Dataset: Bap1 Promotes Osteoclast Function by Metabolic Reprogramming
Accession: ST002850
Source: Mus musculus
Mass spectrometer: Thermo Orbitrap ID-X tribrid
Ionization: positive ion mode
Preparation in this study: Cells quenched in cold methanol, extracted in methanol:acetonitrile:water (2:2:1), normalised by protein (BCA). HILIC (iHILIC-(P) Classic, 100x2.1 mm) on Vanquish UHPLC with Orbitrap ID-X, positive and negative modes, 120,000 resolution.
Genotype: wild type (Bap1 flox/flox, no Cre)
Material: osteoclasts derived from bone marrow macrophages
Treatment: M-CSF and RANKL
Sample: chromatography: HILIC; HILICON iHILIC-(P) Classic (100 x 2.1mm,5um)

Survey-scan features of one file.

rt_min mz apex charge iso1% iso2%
1.79 255.159 1.5e4 - - -
1.79 108.068 1.3e4 - - -
1.82 162.076 1.4e5 - - -
1.82 198.087 8.8e4 - - -
1.82 170.092 6.0e4 - - -
1.82 803.451 3.7e4 1 50 -
1.82 282.120 3.0e4 - - -
1.82 460.240 2.8e4 - - -
1.82 123.100 2.6e4 - - -
1.82 290.135 2.6e4 - - -
1.82 257.150 1.5e4 - - -
1.85 336.155 1.6e5 1 13 -
1.85 437.203 6.0e4 - - -
1.85 309.127 5.0e4 - - -
1.85 262.140 4.4e4 - - -
1.85 631.355 3.6e4 - - -
1.85 160.097 2.6e4 - - -
1.85 222.149 2.3e4 - - -
1.85 389.203 2.1e4 - - -
1.85 250.093 2.0e4 - - -
1.85 193.108 2.0e4 - - -
1.85 441.254 1.9e4 - - -
1.85 516.277 1.8e4 - - -
1.85 427.230 1.7e4 - - -
1.85 225.135 1.6e4 - - -
1.85 142.086 1.5e4 - - -
1.85 432.190 1.3e4 - - -
1.88 154.017 7.9e4 - - -
1.88 288.290 5.8e4 - - -
1.88 401.185 5.5e4 - - -
1.88 126.022 3.5e4 - - -
1.88 639.366 2.9e4 - - -
1.88 74.060 1.7e4 - - -
1.88 716.346 1.6e4 - - -
1.88 318.166 1.4e4 - - -
1.88 502.270 1.1e4 - - -
1.88 200.128 8.5e3 - - -
1.90 662.315 1.5e5 1 32 -
1.90 171.043 1.3e5 - - -
1.90 260.186 7.4e4 - - -
1.90 83.060 6.9e4 - - -
1.90 218.113 2.4e4 - - -
1.90 743.351 2.1e4 - - -
1.90 427.165 2.1e4 - - -
1.90 239.139 2.1e4 - - -
1.90 434.224 1.9e4 - - -
1.90 412.209 1.4e4 - - -
1.90 767.578 1.3e4 - - -
1.90 474.269 9.9e3 - - -
1.90 372.179 9.2e3 - - -
1.90 394.243 8.9e3 - - -
1.93 269.124 8.5e4 - - -
1.93 303.071 8.1e4 1 17 -
1.93 374.203 6.9e4 1 23 -
1.93 602.315 6.3e4 - - -
1.93 337.151 5.0e4 - - -
1.93 194.085 4.8e4 - - -
1.93 598.320 4.6e4 - - -
1.93 331.161 4.4e4 - - -
1.93 681.336 4.0e4 - - -
1.93 514.287 3.8e4 - - -
1.93 459.256 3.6e4 - - -
1.93 487.251 3.5e4 - - -
1.93 562.308 3.0e4 - - -
1.93 472.240 3.0e4 - - -
1.93 730.167 2.8e4 - - -
1.93 457.241 2.6e4 - - -
1.93 201.087 2.6e4 - - -
1.93 304.132 2.6e4 - - -
1.93 175.999 2.3e4 - - -
1.93 346.197 2.2e4 - - -
1.93 471.235 2.2e4 - - -
1.93 383.218 1.9e4 - - -
1.93 543.277 1.7e4 - - -
1.93 122.081 1.6e4 - - -
1.93 746.606 1.6e4 - - -
1.93 159.113 1.5e4 - - -
1.93 200.103 1.5e4 - - -
1.93 349.154 1.5e4 - - -
1.93 517.262 1.4e4 - - -
1.93 387.904 1.3e4 - - -
1.96 298.347 6.7e4 - - -
1.96 255.145 5.0e4 - - -
1.96 127.039 3.7e4 - - -
1.96 360.213 3.6e4 - - -
1.96 341.171 2.8e4 - - -
1.96 363.187 2.4e4 - - -
1.96 369.213 2.1e4 - - -
1.96 540.278 2.1e4 - - -
1.96 115.075 2.0e4 - - -
1.96 113.060 1.8e4 - - -
1.96 181.122 1.6e4 - - -
1.96 153.091 1.6e4 - - -
1.96 126.055 1.5e4 - - -
1.96 591.277 1.5e4 - - -
1.96 206.102 1.4e4 - - -
1.96 197.981 1.3e4 - - -
1.96 614.314 1.3e4 - - -
1.96 306.191 1.2e4 - - -
1.96 157.097 1.2e4 - - -
